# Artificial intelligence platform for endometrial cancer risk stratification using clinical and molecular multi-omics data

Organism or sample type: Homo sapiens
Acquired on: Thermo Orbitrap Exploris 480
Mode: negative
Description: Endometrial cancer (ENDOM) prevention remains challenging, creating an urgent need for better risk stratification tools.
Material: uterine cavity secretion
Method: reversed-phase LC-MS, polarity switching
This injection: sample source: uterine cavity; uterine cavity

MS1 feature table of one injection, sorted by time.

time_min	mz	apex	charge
7.12	445.296	3.9e6	1
7.12	395.244	2.1e6	1
7.12	177.092	1.9e6	1
7.12	263.165	7.3e5	-
7.12	249.111	4.9e5	-
7.12	557.311	4.7e5	-
7.12	241.181	4.6e5	-
7.12	253.144	4.6e5	-
7.12	527.299	4.4e5	-
7.12	393.228	4.3e5	-
7.13	277.181	2.6e6	1
7.13	228.085	1.1e6	-
7.13	211.095	1.1e6	-
7.13	309.205	1.0e6	-
7.13	307.114	6.4e5	-
7.13	201.066	4.8e5	-
7.14	193.160	3.0e6	1
7.14	378.153	2.2e6	1
7.14	249.186	2.1e6	1
7.14	375.179	2.0e6	1
7.14	192.116	8.1e5	-
7.15	221.103	2.3e6	-
7.15	220.147	2.3e6	-
7.15	96.960	1.7e6	-
7.15	74.025	1.2e6	-
7.15	269.176	7.6e5	-
7.15	304.138	4.3e5	-
7.16	393.149	4.4e5	-
7.17	235.134	2.2e6	1
7.17	510.253	5.8e5	1
7.17	317.233	5.1e5	-
7.17	597.363	4.3e5	-
7.18	489.285	5.2e5	1
7.20	312.176	5.0e5	-
7.20	243.160	4.8e5	-
7.20	321.147	4.6e5	-
7.22	227.165	8.8e5	1
7.22	213.186	6.8e5	-
7.22	611.379	5.0e5	1
7.23	473.218	4.0e6	1
